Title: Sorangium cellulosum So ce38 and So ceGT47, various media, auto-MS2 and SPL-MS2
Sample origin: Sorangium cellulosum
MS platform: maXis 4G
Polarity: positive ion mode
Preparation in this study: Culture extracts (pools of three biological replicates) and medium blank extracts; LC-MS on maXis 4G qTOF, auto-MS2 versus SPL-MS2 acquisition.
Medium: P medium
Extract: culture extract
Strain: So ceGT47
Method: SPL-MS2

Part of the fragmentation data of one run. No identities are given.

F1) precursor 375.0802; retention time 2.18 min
high (> 20 %): 211.1426,228.1137,231.1236,235.1175,273.1352,281.9079,284.1030,301.1296,330.1921,349.1963

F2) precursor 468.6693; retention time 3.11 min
high (> 20 %): 172.1163,217.1369,218.1390,233.1281,303.1442,346.1788,346.6822,400.1968,415.2251,415.7258

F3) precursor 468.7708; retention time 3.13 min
high (> 20 %): 172.1155,217.1373,218.1390,233.1283,346.1796,346.6811,400.1974,414.2066,415.2253,415.7254

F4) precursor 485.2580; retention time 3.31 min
mid (5–20 %): 217.1169,222.1335,244.1151,244.1384,274.1354,342.1849,441.2556 | high (> 20 %): 197.1286,243.1119,243.1339

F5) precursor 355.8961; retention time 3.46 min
mid (5–20 %): 199.1808,211.1181,245.1396,263.1506,315.1475 | high (> 20 %): 239.1140,290.1603,296.1346,308.1716,314.1448

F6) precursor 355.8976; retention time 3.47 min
mid (5–20 %): 251.1510,280.1772,297.1366 | high (> 20 %): 199.1804,211.1194,239.1140,290.1597,296.1349,308.1703,314.1454

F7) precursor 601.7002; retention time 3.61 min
mid (5–20 %): 427.7092,487.2959,494.2342 | high (> 20 %): 233.1644,234.1692,261.1592,375.2015,499.2567,499.7601,599.3295

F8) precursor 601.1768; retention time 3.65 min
low (≤ 5 %): 223.1192,320.1721,560.2703 | mid (5–20 %): 211.1447,314.1700,439.2444,474.2076,499.2582,502.2760 | high (> 20 %): 599.3288

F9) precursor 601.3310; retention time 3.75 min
low (≤ 5 %): 223.1184,320.1724,440.2485,502.2762 | mid (5–20 %): 439.2438,601.3329 | high (> 20 %): 599.3291

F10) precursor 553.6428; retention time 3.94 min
mid (5–20 %): 211.1431,212.1026,213.0848,229.1548,231.1143,244.1292,325.1862,423.2231,440.2471 | high (> 20 %): 230.1133

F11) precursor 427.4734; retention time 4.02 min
low (≤ 5 %): 186.1682,213.1619,413.7329,414.2326 | mid (5–20 %): 185.1652,216.1421,229.1540,245.1294,326.7053 | high (> 20 %): 215.1389

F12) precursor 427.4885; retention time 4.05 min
low (≤ 5 %): 169.1339,213.1603 | mid (5–20 %): 185.1651,216.1423,229.1545,413.7328,414.2338 | high (> 20 %): 215.1395

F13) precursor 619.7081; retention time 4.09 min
low (≤ 5 %): 199.1809,413.7317,506.2592 | mid (5–20 %): 279.0974,330.1443,376.1502 | high (> 20 %): 212.1032,296.1236,393.1771,394.1792

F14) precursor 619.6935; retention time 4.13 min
low (≤ 5 %): 199.1808,227.1754 | mid (5–20 %): 279.0982,330.1448,376.1494,506.2601 | high (> 20 %): 212.1030,296.1235,393.1770,394.1790

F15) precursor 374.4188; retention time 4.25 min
mid (5–20 %): 244.1367,245.1311,246.1875,357.2006 | high (> 20 %): 197.1289,198.1130,225.1233,243.1335,245.1863,311.1967

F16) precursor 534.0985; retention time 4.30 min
mid (5–20 %): 209.0923,214.1257,308.1705,323.1695,409.2186,466.2430,506.2299,532.3224 | high (> 20 %): 199.1816,213.1238

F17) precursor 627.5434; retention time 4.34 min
mid (5–20 %): 234.1085,451.2327,522.2679 | high (> 20 %): 217.1175,228.1324,267.1487,295.1436,296.1472,333.1750,394.2125

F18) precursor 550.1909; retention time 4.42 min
mid (5–20 %): 229.1531,254.1487,391.7511,405.2475,439.2912,540.3136 | high (> 20 %): 391.2483,457.7675,458.2702,458.7688

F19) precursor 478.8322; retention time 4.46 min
high (> 20 %): 207.1237,235.1185,240.1344,352.1610,409.7450,423.7461,424.2465,439.2918,449.2122,474.2494

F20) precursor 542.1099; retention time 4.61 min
mid (5–20 %): 284.1808,343.1596 | high (> 20 %): 200.1389,211.1086,228.1340,251.1215,283.1761,396.2601,398.2023,513.3386

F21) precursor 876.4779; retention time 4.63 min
high (> 20 %): 313.1491,384.2240,412.2182,413.2188,525.3016,630.3454,631.3492,658.3541,771.4377,876.4819

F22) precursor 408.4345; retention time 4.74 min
mid (5–20 %): 183.1489,198.1120,212.1027,225.1214,233.1640,345.1802 | high (> 20 %): 166.0883,232.0972,243.1339,279.1705

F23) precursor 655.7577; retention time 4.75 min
mid (5–20 %): 251.1065,557.7883 | high (> 20 %): 201.1057,229.1004,276.1713,330.1483,348.1587,407.2106,530.2676,538.2606

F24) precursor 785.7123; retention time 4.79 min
mid (5–20 %): 254.1503,358.1498,368.1915,571.3259,710.3582 | high (> 20 %): 329.1812,330.1831,429.2228,457.2173,570.3230

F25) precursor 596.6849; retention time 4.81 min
mid (5–20 %): 183.1496,199.1815,282.1805,298.2113,301.1946,372.2319 | high (> 20 %): 211.1441,227.1759,300.1918,371.2278

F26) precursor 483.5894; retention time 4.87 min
mid (5–20 %): 183.1489,216.1423,294.1823,312.1906,391.2346,426.2694 | high (> 20 %): 211.1447,215.1394,308.1955,409.2428

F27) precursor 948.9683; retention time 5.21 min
mid (5–20 %): 330.1844,461.2158,515.2599,521.2121,873.4235 | high (> 20 %): 329.1815,592.2861,593.2895,620.2812,621.2836

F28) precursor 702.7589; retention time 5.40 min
high (> 20 %): 182.0818,228.1344,239.1022,296.1239,384.2019,397.1715,412.1971,468.2097,664.3270,665.3321

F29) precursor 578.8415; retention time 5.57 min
high (> 20 %): 215.1390,229.1543,317.2184,326.2075,413.2025,416.2837,471.2859,471.7882,472.2895,526.2869

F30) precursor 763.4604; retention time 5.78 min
mid (5–20 %): 312.1298,314.1690,315.1201,357.2143,369.1445,491.2928,538.2914 | high (> 20 %): 311.1273,329.1375,537.2925

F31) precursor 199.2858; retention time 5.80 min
high (> 20 %): 154.1604

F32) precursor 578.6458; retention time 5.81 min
mid (5–20 %): 215.1387,316.1503,498.2923 | high (> 20 %): 187.1450,317.2176,326.2078,413.2012,471.2866,471.7878,526.2853

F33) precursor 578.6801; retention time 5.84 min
mid (5–20 %): 215.1390,316.1500,498.2892 | high (> 20 %): 187.1441,317.2183,326.2060,413.2017,471.2859,471.7885,526.2847

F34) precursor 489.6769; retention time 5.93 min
mid (5–20 %): 183.1493,185.1660,218.1407,227.1761,342.2406,376.2216 | high (> 20 %): 211.1444,217.1368,245.1306,245.1860

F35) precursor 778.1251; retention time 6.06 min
mid (5–20 %): 272.1746,636.3649,680.4049,692.8665,693.1204 | high (> 20 %): 691.8641,692.1161,692.3664,692.6150,738.3773

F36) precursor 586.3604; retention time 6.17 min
mid (5–20 %): 201.1065,211.1442,263.1412,574.0208,574.3585,574.6935 | high (> 20 %): 229.0999,360.1947,361.1965,573.6873

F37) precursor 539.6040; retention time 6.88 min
mid (5–20 %): 200.1845,228.1781,267.1492,314.1570,426.2376 | high (> 20 %): 199.1809,227.1756,233.1649,261.1588,313.1544

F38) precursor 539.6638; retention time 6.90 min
mid (5–20 %): 228.1789,261.1591,267.1481,329.2222,374.2453 | high (> 20 %): 199.1808,227.1754,233.1645,313.1547,314.1574

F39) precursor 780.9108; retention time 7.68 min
mid (5–20 %): 261.1594,313.1537,356.2367,615.3825 | high (> 20 %): 242.1490,327.2389,355.2336,440.3216,468.3162,502.3007

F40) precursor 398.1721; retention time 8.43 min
low (≤ 5 %): 311.2571,376.2042 | mid (5–20 %): 234.0944,237.1143 | high (> 20 %): 236.1101

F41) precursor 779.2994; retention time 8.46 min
mid (5–20 %): 311.1073,398.1729,586.2259 | high (> 20 %): 236.1096,293.0971,293.1325,294.1337,380.1623,567.2091,585.2207

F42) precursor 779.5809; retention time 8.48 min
mid (5–20 %): 237.1132,294.1012,586.2228 | high (> 20 %): 236.1103,293.0977,293.1316,294.1342,311.1089,567.2095,585.2204

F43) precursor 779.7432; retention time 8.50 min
mid (5–20 %): 311.1091,380.1630,568.2133,586.2249 | high (> 20 %): 236.1108,293.0980,293.1313,294.1346,567.2108,585.2208

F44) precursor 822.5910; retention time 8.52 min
mid (5–20 %): 294.1344,311.1081,512.1731,568.2133,586.2219 | high (> 20 %): 236.1110,293.0979,293.1317,567.2089,585.2211

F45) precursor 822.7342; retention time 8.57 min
mid (5–20 %): 294.1344,380.1639,398.1738 | high (> 20 %): 236.1109,293.0982,293.1318,311.1083,567.2109,585.2220,586.2247

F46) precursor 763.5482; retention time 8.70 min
mid (5–20 %): 237.1145,294.1343,295.1192,382.1787,508.2088,570.2280 | high (> 20 %): 236.1109,277.1022,293.1313,569.2248

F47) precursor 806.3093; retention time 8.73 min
mid (5–20 %): 237.1149,294.1360,364.1721,382.1797,570.2290 | high (> 20 %): 236.1106,277.1035,293.1315,569.2278,763.3025

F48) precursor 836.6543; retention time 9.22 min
mid (5–20 %): 293.1324,308.1501,311.1084,394.1791 | high (> 20 %): 250.1261,293.0981,307.1476,581.2256,599.2360,600.2394

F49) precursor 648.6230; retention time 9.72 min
mid (5–20 %): 372.1982 | high (> 20 %): 250.1267,251.1292,278.1208,576.3102,594.3238,612.3348,613.3369,630.3463,631.3492

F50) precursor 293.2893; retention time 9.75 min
mid (5–20 %): 237.1134,265.1351,266.1320 | high (> 20 %): 236.1106

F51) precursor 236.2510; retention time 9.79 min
high (> 20 %): 152.0172,166.0325,208.1147

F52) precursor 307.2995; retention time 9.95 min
mid (5–20 %): 228.1060,251.1294,279.1513 | high (> 20 %): 250.1266

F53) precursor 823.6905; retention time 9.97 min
low (≤ 5 %): 309.1439 | mid (5–20 %): 251.1293,252.1236,308.1502,395.1830,413.1922 | high (> 20 %): 250.1258,307.1473,394.1784,412.1903

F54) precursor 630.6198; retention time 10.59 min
high (> 20 %): 250.1264,268.1373,278.1208,354.1891,442.2040,460.2144,576.3152,594.3239,612.3342,613.3362

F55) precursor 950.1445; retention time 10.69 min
mid (5–20 %): 211.1693,444.3119,458.2994,462.3202,931.5968,932.5924 | high (> 20 %): 456.3106,457.2961,474.3222,475.3232

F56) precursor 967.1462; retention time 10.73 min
low (≤ 5 %): 360.2169,378.2269,439.3001,458.3160 | mid (5–20 %): 438.3001,457.3138,476.3268 | high (> 20 %): 456.3113,474.3222,475.3250

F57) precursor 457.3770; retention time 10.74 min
high (> 20 %): 195.1152,197.1326,224.1272,237.1662,287.1591,332.2185,360.2197,368.2936,438.2983,439.2928

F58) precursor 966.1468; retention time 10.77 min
low (≤ 5 %): 332.2215,360.2159,378.2269 | mid (5–20 %): 438.3000,439.2996,457.3135,476.3265 | high (> 20 %): 456.3108,474.3217,475.3244

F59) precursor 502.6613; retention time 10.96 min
mid (5–20 %): 161.1001,202.1074,270.1694,379.2668,407.2612,484.3412,485.3456 | high (> 20 %): 160.0974,378.2632,406.2578

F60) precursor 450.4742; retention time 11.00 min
low (≤ 5 %): 155.0097,216.0614,298.2727,311.2480,326.3243 | mid (5–20 %): 235.2059,278.2476,325.3223 | high (> 20 %): 309.2422,310.2451

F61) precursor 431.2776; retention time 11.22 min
high (> 20 %): 235.1535,355.2906

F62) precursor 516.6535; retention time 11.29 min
high (> 20 %): 185.1328,187.1485,197.1330,199.1486,213.1290,213.1642,215.1434,315.1942,343.1916,439.2830

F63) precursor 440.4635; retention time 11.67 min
mid (5–20 %): 243.2315,268.2627 | high (> 20 %): 299.2581,300.2614

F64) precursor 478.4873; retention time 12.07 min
low (≤ 5 %): 306.2793 | mid (5–20 %): 263.2362,339.2803,440.2759 | high (> 20 %): 337.2734,338.2758

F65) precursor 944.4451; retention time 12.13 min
low (≤ 5 %): 468.2959 | mid (5–20 %): 338.2754,467.2945,478.2916,479.2924,574.3334 | high (> 20 %): 325.2729,326.2761,337.2723,466.2921

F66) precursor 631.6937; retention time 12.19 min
mid (5–20 %): 222.0942,396.1967,424.1908,578.3309 | high (> 20 %): 250.1251,251.1301,278.1208,442.2028,596.3395,614.3508

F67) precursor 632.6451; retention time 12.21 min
mid (5–20 %): 222.0949,251.1290,424.1928,442.2034,460.2149,578.3271,614.3483 | high (> 20 %): 250.1257,278.1206,596.3386

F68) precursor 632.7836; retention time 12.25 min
mid (5–20 %): 251.1295,442.2035,460.2141,560.3171,578.3288,597.3417,614.3497 | high (> 20 %): 250.1259,278.1201,596.3394

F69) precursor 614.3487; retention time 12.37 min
mid (5–20 %): 250.1256,251.1276,347.2196,467.2933,578.3312,596.3366,614.3478 | high (> 20 %): 466.2930,478.2908,479.2940

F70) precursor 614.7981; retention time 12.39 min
mid (5–20 %): 268.1361,460.2144,578.3271 | high (> 20 %): 250.1254,251.1291,278.1208,466.2914,478.2921,479.2964,596.3418

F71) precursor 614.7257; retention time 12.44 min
mid (5–20 %): 251.1293,354.1879,372.1984,442.2040 | high (> 20 %): 250.1262,278.1211,460.2145,578.3290,596.3401,597.3428

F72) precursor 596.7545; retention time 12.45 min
mid (5–20 %): 372.1978,426.2093,442.2039,560.3143,579.3306 | high (> 20 %): 250.1260,251.1288,278.1211,354.1897,578.3273

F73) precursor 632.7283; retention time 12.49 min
mid (5–20 %): 251.1287,354.1882,578.3292,597.3430,615.3530 | high (> 20 %): 250.1264,278.1210,460.2147,596.3401,614.3507

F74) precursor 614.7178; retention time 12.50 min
mid (5–20 %): 579.3302,597.3411 | high (> 20 %): 250.1258,251.1288,278.1204,354.1884,372.1993,460.2128,578.3278,596.3395

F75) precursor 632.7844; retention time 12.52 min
mid (5–20 %): 372.1973,578.3279,579.3259,597.3446,615.3531 | high (> 20 %): 250.1260,278.1204,460.2139,596.3376,614.3476

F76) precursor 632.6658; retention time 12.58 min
mid (5–20 %): 354.1873,560.3206,597.3432 | high (> 20 %): 250.1258,251.1288,278.1201,372.1986,578.3290,596.3376,614.3487

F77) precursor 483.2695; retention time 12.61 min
low (≤ 5 %): 219.2090,238.2262,253.2143,483.2707 | mid (5–20 %): 237.2201,293.2066,313.2651,466.2919 | high (> 20 %): 311.2581,312.2625

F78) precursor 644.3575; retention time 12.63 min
mid (5–20 %): 250.1251,252.1256,290.1225,361.1946,406.2312,466.2944,630.3517 | high (> 20 %): 405.2238,644.3568

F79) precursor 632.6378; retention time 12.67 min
mid (5–20 %): 251.1287,442.2044,615.3508 | high (> 20 %): 250.1259,278.1204,460.2145,466.2921,578.3278,596.3386,614.3503

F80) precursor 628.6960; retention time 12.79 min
mid (5–20 %): 251.1286,278.1200,410.2126,456.2223,474.2264,611.3574,614.3486 | high (> 20 %): 250.1257,592.3449,610.3533

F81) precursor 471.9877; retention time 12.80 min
low (≤ 5 %): 173.1322,205.0838,231.1016,301.2608 | mid (5–20 %): 243.2322,300.2604 | high (> 20 %): 299.2583

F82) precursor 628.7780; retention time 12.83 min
mid (5–20 %): 278.1197,368.2036,386.2133,410.2139,474.2302,592.3412,593.3470,611.3578 | high (> 20 %): 250.1263,610.3531

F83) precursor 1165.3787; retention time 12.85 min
mid (5–20 %): 474.2282,486.2666,593.3474,612.3547,630.3656 | high (> 20 %): 592.3450,610.3544,611.3563,628.3639,629.3681

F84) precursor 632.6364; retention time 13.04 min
mid (5–20 %): 251.1295,354.1890,460.2130,578.3299,596.3370,597.3427,614.3503 | high (> 20 %): 250.1257,278.1211,442.2033

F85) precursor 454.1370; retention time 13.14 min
mid (5–20 %): 299.2572 | high (> 20 %): 282.2790,283.2816

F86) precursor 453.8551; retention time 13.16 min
low (≤ 5 %): 229.0427,284.2855,300.2628,356.1865,435.2447 | mid (5–20 %): 299.2578 | high (> 20 %): 282.2786,283.2827

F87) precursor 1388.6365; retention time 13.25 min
high (> 20 %): 343.1891,421.2727,439.2830,440.2859,457.2939,458.2973,895.5703,913.5817,914.5839,931.5927

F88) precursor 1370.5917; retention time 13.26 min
high (> 20 %): 193.1587,343.1894,421.2720,439.2832,440.2859,457.2935,458.2948,895.5693,896.5756,913.5800

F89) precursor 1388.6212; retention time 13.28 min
high (> 20 %): 193.1595,315.1940,343.1885,421.2723,439.2821,440.2867,457.2930,458.2959,895.5698,913.5825

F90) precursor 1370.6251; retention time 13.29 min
high (> 20 %): 343.1900,421.2740,439.2828,440.2868,441.2968,455.2783,457.2929,895.5729,913.5801,914.5881

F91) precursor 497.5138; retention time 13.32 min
low (≤ 5 %): 247.0583,402.1964,479.2705 | mid (5–20 %): 326.2753,327.2786,365.2447,383.1789 | high (> 20 %): 325.2728,401.1938

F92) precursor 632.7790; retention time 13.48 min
mid (5–20 %): 251.1288,578.3287,597.3430 | high (> 20 %): 250.1264,268.1364,278.1207,442.2039,460.2144,596.3402,614.3497

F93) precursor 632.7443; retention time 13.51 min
mid (5–20 %): 251.1292,278.1210,442.2041,578.3287,597.3432 | high (> 20 %): 250.1266,268.1364,460.2155,596.3406,614.3504

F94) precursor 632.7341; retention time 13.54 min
mid (5–20 %): 251.1290,268.1365,278.1208,578.3287 | high (> 20 %): 250.1264,442.2043,460.2149,596.3403,597.3427,614.3504

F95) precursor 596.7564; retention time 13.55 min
mid (5–20 %): 251.1302 | high (> 20 %): 250.1259,268.1370,278.1198,442.2030,460.2144,461.2159,560.3218,578.3270,579.3317

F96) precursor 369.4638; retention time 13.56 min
high (> 20 %): 157.1032,169.1011,185.0955,187.1123,196.1270,201.1285,221.1550,229.1570,239.1436,265.1961

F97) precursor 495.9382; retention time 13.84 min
mid (5–20 %): 185.1317,209.1312,215.1059,223.1467,287.1629,305.1742,326.2764,367.2609 | high (> 20 %): 325.2733,441.2990

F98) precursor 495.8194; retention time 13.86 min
mid (5–20 %): 185.1341,195.1734,225.9832,251.2346,367.2599,399.1789,441.2987,481.2873 | high (> 20 %): 325.2738,326.2757

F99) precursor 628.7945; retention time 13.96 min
mid (5–20 %): 251.1277,278.1203,475.2316,592.3413 | high (> 20 %): 250.1261,268.1361,456.2184,474.2292,610.3539,611.3584

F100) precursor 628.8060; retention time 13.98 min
mid (5–20 %): 251.1284,278.1201,592.3432 | high (> 20 %): 250.1261,268.1355,456.2178,474.2297,475.2320,610.3528,611.3554
